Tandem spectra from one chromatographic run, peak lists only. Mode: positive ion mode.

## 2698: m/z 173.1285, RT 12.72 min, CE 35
- 95.119[44]
- 127.161[194]
- 130.115[109]
- 131.113[84]
- 131.989[559]
- 145.032[165]
- 152.162[999]
- 155.006[581]
- 156.018[96]
- 160.796[94]
- 164.131[585]

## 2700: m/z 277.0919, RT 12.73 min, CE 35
- 115.144[999]
- 259.090[63]

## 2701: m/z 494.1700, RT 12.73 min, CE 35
- 167.090[90]
- 181.151[82]
- 211.114[999]
- 331.691[228]

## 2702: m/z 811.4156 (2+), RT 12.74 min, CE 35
- 666.169[106]
- 679.808[69]
- 680.475[418]
- 722.802[105]
- 728.063[54]
- 736.455[208]
- 737.103[999]
- 788.468[203]
- 794.067[62]
- 1066.476[52]
- 1164.553[81]
- 1165.527[174]
- 1166.516[51]
- 1222.456[82]

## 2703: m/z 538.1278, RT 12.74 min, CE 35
- 231.160[67]
- 306.027[119]
- 317.095[60]
- 333.991[999]
- 409.038[620]
- 520.113[114]

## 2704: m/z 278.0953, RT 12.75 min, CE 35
- 115.045[54]
- 116.123[61]
- 122.068[69]
- 189.060[47]
- 202.056[40]
- 214.064[74]
- 232.161[176]
- 260.050[999]
- 268.876[83]

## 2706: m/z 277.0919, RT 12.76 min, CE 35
- 115.077[999]

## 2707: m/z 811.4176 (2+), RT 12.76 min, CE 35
- 666.590[125]
- 680.214[451]
- 681.020[143]
- 722.921[175]
- 736.757[999]
- 737.470[308]
- 788.514[271]
- 793.311[49]
- 794.091[111]
- 995.517[47]
- 1065.384[43]
- 1066.521[75]
- 1164.530[95]
- 1165.590[165]
- 1166.636[74]
- 1222.571[86]

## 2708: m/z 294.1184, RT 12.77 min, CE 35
- 173.072[47]
- 249.149[999]
- 276.021[82]

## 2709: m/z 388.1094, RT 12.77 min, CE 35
- 122.096[62]
- 160.061[77]
- 178.165[696]
- 225.947[391]
- 284.195[59]
- 340.043[999]

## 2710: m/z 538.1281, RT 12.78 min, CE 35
- 231.033[68]
- 306.099[128]
- 317.074[56]
- 334.048[999]
- 409.125[630]
- 520.077[97]

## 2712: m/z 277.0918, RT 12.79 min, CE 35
- 87.118[48]
- 115.080[999]

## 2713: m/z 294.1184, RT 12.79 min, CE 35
- 249.100[999]
- 275.969[93]

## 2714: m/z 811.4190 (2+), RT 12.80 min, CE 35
- 666.276[111]
- 679.910[152]
- 680.646[524]
- 722.787[133]
- 723.394[47]
- 736.825[999]
- 737.536[261]
- 788.468[243]
- 793.886[92]
- 802.015[52]
- 1065.578[44]
- 1066.454[57]
- 1164.459[80]
- 1165.507[167]
- 1166.506[56]
- 1222.462[72]

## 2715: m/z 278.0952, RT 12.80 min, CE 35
- 115.046[217]
- 116.118[157]
- 122.161[90]
- 201.966[49]
- 214.128[79]
- 232.043[155]
- 241.998[57]
- 260.051[999]

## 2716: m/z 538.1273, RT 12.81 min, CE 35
- 231.126[78]
- 306.021[133]
- 317.082[56]
- 333.982[999]
- 409.036[667]
- 520.143[109]

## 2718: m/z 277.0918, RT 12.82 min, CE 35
- 87.082[44]
- 115.051[999]

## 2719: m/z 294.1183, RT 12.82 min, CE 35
- 173.197[43]
- 249.189[999]
- 276.242[71]

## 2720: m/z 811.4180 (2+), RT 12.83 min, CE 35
- 666.222[101]
- 666.912[61]
- 679.905[157]
- 680.522[438]
- 722.902[163]
- 728.141[65]
- 736.762[999]
- 737.476[279]
- 788.293[114]
- 789.020[84]
- 793.722[118]
- 802.222[43]
- 1065.412[40]
- 1066.490[86]
- 1164.412[68]
- 1165.472[181]
- 1166.568[61]
- 1222.564[109]

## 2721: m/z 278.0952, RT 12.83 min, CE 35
- 116.143[64]
- 122.032[57]
- 189.101[48]
- 202.055[41]
- 232.036[174]
- 260.066[999]
- 268.791[51]

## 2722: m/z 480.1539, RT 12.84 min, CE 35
- 153.087[72]
- 167.093[169]
- 179.183[70]
- 197.059[999]
- 284.099[47]
- 317.834[240]

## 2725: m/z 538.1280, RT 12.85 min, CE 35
- 231.179[70]
- 306.075[119]
- 317.206[48]
- 334.046[999]
- 409.047[676]
- 520.176[115]

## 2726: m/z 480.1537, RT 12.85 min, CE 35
- 153.144[70]
- 167.204[162]
- 179.172[70]
- 197.069[999]
- 284.176[51]
- 317.868[249]

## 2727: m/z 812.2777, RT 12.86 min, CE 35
- 308.121[695]
- 470.193[44]
- 487.964[278]
- 632.090[80]
- 650.002[174]
- 666.073[66]
- 666.810[56]
- 680.601[450]
- 681.434[92]
- 723.222[107]
- 737.149[999]
- 737.970[244]
- 788.971[245]
- 793.811[44]
- 794.421[64]
- 802.624[91]

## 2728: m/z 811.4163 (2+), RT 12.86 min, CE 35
- 666.206[157]
- 679.927[148]
- 680.558[433]
- 722.927[227]
- 728.167[53]
- 736.432[289]
- 737.055[999]
- 737.951[62]
- 788.304[120]
- 788.956[110]
- 793.596[92]
- 801.999[42]
- 1065.450[40]
- 1066.419[75]
- 1164.535[103]
- 1165.498[155]
- 1166.535[70]
- 1222.559[74]

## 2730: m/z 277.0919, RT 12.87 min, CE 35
- 87.007[50]
- 115.069[999]

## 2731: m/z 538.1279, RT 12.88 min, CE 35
- 231.154[77]
- 306.059[119]
- 317.081[51]
- 334.026[999]
- 408.993[581]
- 520.086[95]

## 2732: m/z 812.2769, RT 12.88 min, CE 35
- 308.132[725]
- 470.117[42]
- 488.006[261]
- 632.096[110]
- 650.040[187]
- 666.140[57]
- 666.980[67]
- 680.155[150]
- 680.822[243]
- 681.536[101]
- 723.412[115]
- 737.178[999]
- 738.042[132]
- 788.962[176]
- 793.772[57]
- 794.604[49]
- 803.126[56]

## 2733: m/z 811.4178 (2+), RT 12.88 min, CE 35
- 666.286[119]
- 666.978[49]
- 680.216[536]
- 680.931[139]
- 722.794[135]
- 723.473[51]
- 728.102[48]
- 736.783[999]
- 737.464[347]
- 788.536[243]
- 794.029[68]
- 802.119[50]
- 1065.440[41]
- 1066.478[87]
- 1164.571[113]
- 1165.515[214]
- 1166.475[60]
- 1222.532[87]

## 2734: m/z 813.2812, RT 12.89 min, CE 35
- 308.142[999]
- 309.118[500]
- 470.007[63]
- 487.985[235]
- 489.073[372]
- 632.053[55]
- 633.120[157]
- 650.093[99]
- 651.196[256]
- 680.735[58]
- 681.674[105]
- 737.650[174]
- 738.552[242]
- 789.741[73]
- 795.477[45]

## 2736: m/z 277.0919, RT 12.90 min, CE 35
- 87.039[61]
- 115.051[999]

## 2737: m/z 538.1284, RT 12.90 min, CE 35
- 231.114[67]
- 306.074[122]
- 317.072[61]
- 334.096[999]
- 409.065[653]
- 520.113[111]

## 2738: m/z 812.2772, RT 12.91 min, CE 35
- 308.182[527]
- 488.021[237]
- 632.116[74]
- 650.202[145]
- 666.354[48]
- 667.036[132]
- 680.605[630]
- 681.502[143]
- 722.748[65]
- 723.555[131]
- 736.686[417]
- 737.401[999]
- 738.121[228]
- 788.966[265]
- 794.096[112]
- 802.613[65]

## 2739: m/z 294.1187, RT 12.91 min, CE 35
- 129.127[733]
- 130.044[43]
- 147.115[50]
- 230.054[45]
- 231.146[379]
- 249.060[999]
- 276.163[326]
- 277.249[409]
- 284.975[90]

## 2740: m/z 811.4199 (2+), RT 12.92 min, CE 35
- 666.191[143]
- 680.250[518]
- 680.951[184]
- 722.785[96]
- 723.556[42]
- 736.820[999]
- 737.631[274]
- 788.509[222]
- 793.696[100]
- 801.957[50]
- 995.506[51]
- 1065.553[54]
- 1066.466[66]
- 1164.500[67]
- 1165.532[176]
- 1166.607[56]
- 1222.567[75]
- 1223.615[46]

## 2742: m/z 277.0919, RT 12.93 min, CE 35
- 87.129[41]
- 115.075[999]

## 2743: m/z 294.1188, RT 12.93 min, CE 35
- 129.088[575]
- 230.193[61]
- 231.141[226]
- 249.167[999]
- 276.181[236]
- 277.161[200]

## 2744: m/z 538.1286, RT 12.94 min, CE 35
- 231.184[71]
- 306.164[127]
- 317.093[55]
- 334.041[999]
- 409.031[667]
- 520.218[105]

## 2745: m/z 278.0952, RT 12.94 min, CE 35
- 115.044[936]
- 116.113[793]
- 232.064[101]
- 260.066[999]
- 260.826[59]
- 268.715[91]

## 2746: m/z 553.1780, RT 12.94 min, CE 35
- 390.984[568]
- 410.804[769]
- 425.874[356]
- 446.164[448]
- 457.163[999]
- 468.243[454]
- 474.122[493]
- 477.300[431]
- 481.227[394]
- 504.546[671]
- 519.898[939]
- 528.135[475]
- 529.428[828]
- 532.152[535]
- 533.252[843]
- 536.108[518]
- 538.303[471]
- 541.700[954]

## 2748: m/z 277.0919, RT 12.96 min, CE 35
- 87.141[45]
- 115.050[999]

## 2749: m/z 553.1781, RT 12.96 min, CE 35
- 407.277[225]
- 411.006[928]
- 425.978[742]
- 430.672[215]
- 451.074[216]
- 457.061[371]
- 466.301[270]
- 467.837[464]
- 481.239[726]
- 509.775[237]
- 510.538[379]
- 527.938[466]
- 529.470[259]
- 533.108[350]
- 533.804[315]
- 538.496[510]
- 541.612[999]
- 542.265[458]

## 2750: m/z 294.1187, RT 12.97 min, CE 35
- 129.128[349]
- 173.133[67]
- 230.289[56]
- 231.167[160]
- 249.238[999]
- 256.164[52]
- 266.262[47]
- 276.238[261]
- 277.128[152]
- 285.216[47]

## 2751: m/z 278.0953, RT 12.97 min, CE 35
- 115.043[471]
- 116.105[432]
- 122.085[78]
- 189.078[41]
- 232.111[172]
- 260.043[999]
- 260.944[44]

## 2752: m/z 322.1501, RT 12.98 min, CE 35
- 115.128[193]
- 276.924[999]

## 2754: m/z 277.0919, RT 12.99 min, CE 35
- 87.166[44]
- 115.053[999]

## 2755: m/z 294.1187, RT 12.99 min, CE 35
- 129.169[146]
- 173.185[51]
- 230.263[60]
- 231.242[100]
- 234.058[41]
- 248.979[999]
- 270.995[59]
- 276.165[127]
- 277.244[110]
- 284.993[100]

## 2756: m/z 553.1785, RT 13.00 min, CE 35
- 391.083[254]
- 410.758[235]
- 426.009[271]
- 457.086[297]
- 460.650[329]
- 466.510[192]
- 473.675[251]
- 481.334[540]
- 489.107[200]
- 489.799[332]
- 519.947[378]
- 527.798[214]
- 529.498[245]
- 533.430[441]
- 538.567[484]
- 541.816[999]
- 544.348[201]
- 547.566[255]

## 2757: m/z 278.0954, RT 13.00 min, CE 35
- 115.065[402]
- 116.072[253]
- 215.044[96]
- 226.892[52]
- 232.121[136]
- 260.093[999]
- 268.883[44]

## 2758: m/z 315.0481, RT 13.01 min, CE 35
- 128.989[326]
- 143.109[115]
- 168.968[281]
- 199.178[525]
- 200.850[488]
- 205.147[130]
- 217.229[174]
- 221.209[125]
- 225.089[217]
- 227.203[275]
- 241.125[411]
- 245.163[98]
- 249.153[340]
- 255.066[212]
- 257.977[123]
- 287.152[344]
- 296.821[999]
- 306.327[301]

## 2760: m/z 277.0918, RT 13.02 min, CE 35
- 115.106[999]

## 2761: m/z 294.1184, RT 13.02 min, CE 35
- 247.913[57]
- 249.068[999]
- 276.085[85]
- 276.988[41]
- 285.038[71]

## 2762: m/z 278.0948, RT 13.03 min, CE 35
- 115.091[65]
- 122.149[54]
- 215.118[76]
- 232.113[85]
- 260.135[999]

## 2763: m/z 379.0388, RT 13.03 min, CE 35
- 309.991[287]
- 310.964[999]

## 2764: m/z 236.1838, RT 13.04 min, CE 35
- 86.100[999]
- 87.106[552]
- 166.180[130]

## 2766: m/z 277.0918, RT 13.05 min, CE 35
- 115.136[999]
- 231.157[163]
- 235.102[246]
- 259.179[185]

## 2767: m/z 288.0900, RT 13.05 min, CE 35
- 122.021[57]
- 167.091[999]
- 271.227[134]

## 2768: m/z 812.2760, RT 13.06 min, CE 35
- 308.075[320]
- 487.977[127]
- 650.101[57]
- 666.738[98]
- 680.029[141]
- 680.716[405]
- 681.529[108]
- 723.343[100]
- 723.989[43]
- 728.710[44]
- 736.632[303]
- 737.426[999]
- 738.409[50]
- 788.912[214]
- 794.126[111]
- 803.042[50]

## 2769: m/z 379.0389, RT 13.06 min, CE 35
- 309.975[295]
- 310.936[999]

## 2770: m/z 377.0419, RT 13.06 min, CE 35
- 308.172[446]
- 308.985[999]

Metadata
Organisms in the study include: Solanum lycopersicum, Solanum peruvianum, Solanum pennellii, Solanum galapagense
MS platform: LTQ-FT (Thermo Fisher Scientific)
Sample: cultivar: LA1589; tissue: fruit; organism: Solanum pimpinellifolium
Study: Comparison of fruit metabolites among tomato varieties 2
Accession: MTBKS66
